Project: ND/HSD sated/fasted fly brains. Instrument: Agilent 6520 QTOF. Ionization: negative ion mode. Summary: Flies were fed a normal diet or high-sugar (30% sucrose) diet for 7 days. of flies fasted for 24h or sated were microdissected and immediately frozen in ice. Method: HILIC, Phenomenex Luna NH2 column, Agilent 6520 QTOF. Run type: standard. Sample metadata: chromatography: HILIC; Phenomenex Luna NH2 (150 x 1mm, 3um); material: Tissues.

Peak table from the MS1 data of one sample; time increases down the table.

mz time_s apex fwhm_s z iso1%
350.859 1430 6.1e2 6 - -
399.863 1431 1.3e3 94 - -
691.976 1431 9.6e2 30 - -
597.816 1431 7.8e2 17 - -
672.751 1431 7.3e2 9 - -
356.849 1431 5.8e2 21 - -
484.880 1431 5.6e2 17 - -
174.058 1432 6.4e2 51 - -
674.789 1432 6.1e2 11 - -
840.741 1432 5.4e2 61 - -
354.857 1433 9.6e2 9 - -
690.760 1433 5.4e2 23 - -
502.834 1434 1.1e3 64 - -
658.790 1434 1.0e3 41 - -
701.796 1435 6.5e2 39 - -
320.884 1435 5.4e2 18 - -
314.895 1436 1.1e3 11 - -
339.893 1436 8.9e2 6 - -
253.021 1436 8.8e2 12 - -
621.821 1436 7.6e2 13 - -
864.742 1437 6.8e2 20 - -
459.828 1437 6.4e2 54 - -
604.804 1437 5.5e2 5 - -
672.755 1438 7.2e2 45 - -
400.861 1439 8.6e2 76 - -
177.042 1439 7.0e2 10 - -
348.858 1439 6.8e2 25 - -
390.871 1439 6.6e2 10 - -
362.898 1439 6.6e2 31 - -
235.922 1439 6.4e2 12 - -
329.029 1439 5.4e2 38 - -
152.931 1440 1.1e3 40 - -
176.975 1440 9.7e2 7 - -
733.767 1440 6.9e2 55 - -
630.791 1440 6.6e2 6 - -
177.039 1440 6.5e2 24 - -
143.109 1440 5.9e2 24 - -
559.807 1440 5.7e2 45 - -
983.999 1440 5.5e2 48 - -
248.972 1441 8.4e2 48 - -
492.806 1441 5.6e2 6 - -
373.864 1441 5.3e2 10 - -
659.786 1441 5.3e2 60 - -
637.786 1442 1.1e3 71 - -
359.881 1442 6.1e2 38 - -
340.890 1442 5.9e2 14 - -
285.096 1442 5.3e2 8 - -
839.743 1442 5.2e2 29 - -
968.001 1442 5.2e2 31 - -
208.069 1443 8.6e2 38 - -
276.879 1443 7.8e2 23 - -
544.844 1443 7.5e2 40 - -
762.767 1443 6.8e2 44 - -
392.853 1443 5.4e2 40 - -
134.972 1444 1.2e3 67 - -
330.846 1444 9.9e2 29 - -
516.806 1444 9.9e2 19 - -
691.973 1444 9.9e2 17 - -
94.981 1444 9.6e2 27 - -
632.791 1444 5.3e2 24 - -
550.767 1445 9.2e2 39 - -
1002.917 1445 8.3e2 9 - -
362.894 1445 6.9e2 7 - -
356.845 1445 6.9e2 30 - -
654.744 1445 6.9e2 12 - -
698.757 1445 6.2e2 23 - -
699.788 1445 5.9e2 14 - -
684.784 1445 5.8e2 60 - -
807.992 1445 5.4e2 20 - -
555.813 1445 5.4e2 24 - -
1002.927 1446 1.3e3 15 - -
233.042 1447 1.0e3 5 - -
276.933 1447 8.8e2 35 - -
736.766 1447 6.4e2 17 - -
422.864 1447 6.0e2 10 - -
254.956 1448 1.2e3 33 - -
537.805 1448 1.1e3 45 - -
390.863 1448 7.7e2 38 - -
209.932 1448 5.7e2 6 - -
452.831 1448 5.7e2 6 - -
255.233 1449 1.1e3 110 - -
544.845 1449 8.9e2 58 - -
319.886 1449 6.8e2 17 - -
317.892 1450 9.9e2 20 - -
839.742 1450 5.7e2 42 - -
356.992 1450 5.5e2 20 - -
343.996 1451 1.2e3 26 - -
198.954 1451 1.1e3 88 - -
339.899 1451 1.1e3 7 - -
622.828 1451 9.2e2 8 - -
313.900 1451 8.0e2 18 - -
209.934 1451 7.4e2 66 - -
882.739 1451 5.4e2 19 - -
760.767 1452 1.3e3 169 - -
550.768 1452 9.1e2 20 - -
597.817 1452 8.3e2 8 - -
538.804 1452 7.1e2 76 - -
283.264 1452 6.4e2 24 - -
355.852 1452 5.6e2 22 - -
726.791 1453 8.2e2 7 - -
329.034 1453 6.3e2 7 - -
392.847 1453 6.2e2 11 - -
516.804 1454 1.1e3 5 - -
595.787 1455 1.2e3 18 - -
233.045 1455 1.1e3 6 - -
271.878 1455 6.9e2 24 - -
708.780 1455 6.5e2 16 - -
674.783 1455 6.0e2 32 - -
168.962 1456 9.4e2 40 - -
275.882 1457 1.1e3 61 - -
296.880 1457 6.4e2 26 - -
690.758 1457 5.8e2 14 - -
134.934 1457 5.5e2 24 - -
208.066 1458 8.4e2 8 - -
581.818 1458 7.3e2 14 - -
736.769 1458 6.3e2 11 - -
390.870 1458 6.1e2 11 - -
435.086 1458 5.4e2 10 - -
640.778 1459 9.6e2 7 - -
340.892 1459 8.1e2 6 - -
614.784 1459 7.1e2 90 - -
366.887 1459 6.0e2 29 - -
459.825 1459 5.2e2 11 - -
551.817 1460 8.0e2 6 - -
708.775 1460 7.1e2 81 - -
248.969 1460 6.9e2 8 - -
864.739 1460 6.2e2 38 - -
320.883 1460 5.9e2 9 - -
968.008 1460 5.4e2 8 - -
134.970 1461 9.8e2 7 - -
348.859 1461 6.9e2 17 - -
623.819 1461 6.1e2 41 - -
143.105 1462 6.0e2 7 - -
543.844 1462 5.7e2 11 - -
362.893 1462 5.6e2 31 - -
291.088 1463 7.3e2 16 - -
983.987 1463 6.3e2 8 - -
195.934 1463 5.5e2 10 - -
681.794 1464 8.2e2 35 - -
253.019 1464 7.8e2 15 - -
177.039 1464 7.7e2 16 - -
350.857 1464 7.0e2 41 - -
295.888 1464 6.9e2 29 - -
593.779 1464 6.9e2 136 - -
289.908 1464 5.5e2 33 - -
381.902 1465 7.8e2 9 - -
120.036 1465 6.3e2 9 - -
598.814 1465 5.8e2 23 - -
623.826 1465 5.7e2 11 - -
143.109 1465 5.3e2 6 - -
597.825 1466 7.5e2 7 - -
366.891 1466 7.1e2 7 - -
212.916 1467 1.3e3 22 - -
379.909 1467 1.1e3 46 - -
654.753 1467 5.7e2 52 - -
392.856 1467 5.4e2 18 - -
374.854 1468 1.3e3 50 - -
235.922 1468 6.5e2 12 - -
736.766 1468 5.9e2 40 - -
715.760 1468 5.8e2 15 - -
356.996 1468 5.6e2 19 - -
252.870 1468 5.3e2 6 - -
176.978 1469 9.6e2 18 - -
658.791 1469 9.2e2 26 1 44
459.830 1469 6.6e2 21 - -
216.915 1469 6.4e2 25 - -
296.882 1469 5.8e2 22 - -
252.923 1470 1.1e3 83 - -
551.809 1470 7.3e2 9 - -
621.831 1470 6.2e2 5 - -
684.792 1470 5.6e2 23 - -
502.840 1471 1.3e3 13 - -
314.897 1471 1.1e3 15 - -
613.784 1471 7.8e2 44 - -
516.799 1472 9.1e2 34 - -
735.774 1472 7.1e2 18 - -
436.853 1472 5.8e2 6 - -
942.715 1472 5.6e2 124 - -
285.047 1473 1.1e3 36 - -
658.783 1473 9.1e2 8 - -
337.062 1473 7.9e2 59 - -
374.857 1474 1.1e3 8 - -
537.800 1474 9.7e2 8 - -
253.021 1474 9.4e2 15 - -
373.863 1474 6.8e2 30 - -
595.787 1475 1.2e3 15 - -
197.038 1475 9.3e2 18 - -
356.847 1475 5.7e2 19 - -
804.763 1475 5.3e2 12 1 68
254.958 1476 1.1e3 10 - -
550.762 1476 9.6e2 8 - -
348.854 1476 6.4e2 6 - -
555.818 1476 5.3e2 7 - -
726.790 1477 6.8e2 39 - -
611.791 1477 6.8e2 10 - -
176.974 1478 1.1e3 12 - -
622.822 1479 1.2e3 93 - -
759.769 1479 8.8e2 100 - -
561.806 1479 8.6e2 22 - -
120.039 1479 6.8e2 17 - -
